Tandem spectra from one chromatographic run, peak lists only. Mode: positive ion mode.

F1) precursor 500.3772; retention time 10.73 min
strong (>30%): 483.3536 500.3803
medium (5-30%): 59.0508 173.0407 175.1322 226.9946 233.1722 285.1320 285.1654 303.1768

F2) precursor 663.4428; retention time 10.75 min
strong (>30%): 495.2663 551.3298 607.3944
medium (5-30%): 383.1422 439.2039

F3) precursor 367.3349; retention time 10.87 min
strong (>30%): 88.1130 89.1163 367.3359

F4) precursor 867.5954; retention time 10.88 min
strong (>30%): 579.5334 580.5372

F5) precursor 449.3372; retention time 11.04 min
strong (>30%): 59.0625 302.1439 449.3392

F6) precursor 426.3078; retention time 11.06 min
strong (>30%): 371.3587 410.2769
medium (5-30%): 101.0592 369.3523 409.2805 410.3119
weak (<5%): 203.1324 371.1572

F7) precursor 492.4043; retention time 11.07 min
strong (>30%): 102.1277 492.4052
medium (5-30%): 371.3586 409.2778 426.3054

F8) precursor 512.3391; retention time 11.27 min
strong (>30%): 302.1419 367.2682 384.3326 512.3431
medium (5-30%): 101.0592 175.1297 301.1390 327.2004
weak (<5%): 384.1506 495.3885

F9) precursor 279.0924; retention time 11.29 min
strong (>30%): 149.0229
medium (5-30%): 121.0285 205.0854
weak (<5%): 149.8221

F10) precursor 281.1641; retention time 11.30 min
strong (>30%): 149.0226 150.0259 151.0277
medium (5-30%): 121.0283 206.0893 207.0911 281.1653

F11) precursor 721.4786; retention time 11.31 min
strong (>30%): 721.4816
medium (5-30%): 149.0221 150.0256 151.0277 451.2197
weak (<5%): 59.0626 206.0871 207.0889 281.1637 580.5389

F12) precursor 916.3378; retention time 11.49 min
strong (>30%): 611.8805 916.3418
medium (5-30%): 612.8857 613.8922
weak (<5%): 610.8762

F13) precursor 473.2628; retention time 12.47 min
strong (>30%): 473.2692
medium (5-30%): 413.2666 414.2697
weak (<5%): 59.0624 226.9957 301.1405 355.2125 371.0306 373.1832 427.2694

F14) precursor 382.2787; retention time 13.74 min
strong (>30%): 59.0510 203.1240 382.2820
medium (5-30%): 87.0469 115.0746 173.1194 175.1367 231.1642 347.2566 365.2460

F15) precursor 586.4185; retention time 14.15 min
strong (>30%): 382.2468 382.2758 586.4130
medium (5-30%): 175.1317 203.1267 231.1624 337.2224 365.2202 551.5094 569.3854

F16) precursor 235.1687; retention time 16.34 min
strong (>30%): 179.1078 235.1668
medium (5-30%): 57.0716 67.0554 135.1201 217.1910
weak (<5%): 69.0824 161.1334

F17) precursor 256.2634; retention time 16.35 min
strong (>30%): 235.1710 256.2639
medium (5-30%): 163.0721 179.1112 217.1923 235.2067

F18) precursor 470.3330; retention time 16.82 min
strong (>30%): 367.2717 384.3337
medium (5-30%): 175.1326 203.1256 231.1579 440.2778 440.3063 440.3252 453.3017 470.3318

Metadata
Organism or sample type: Mus musculus
Sample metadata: run type: standard; material: lipid standards; method: QTOF positive mode
Project: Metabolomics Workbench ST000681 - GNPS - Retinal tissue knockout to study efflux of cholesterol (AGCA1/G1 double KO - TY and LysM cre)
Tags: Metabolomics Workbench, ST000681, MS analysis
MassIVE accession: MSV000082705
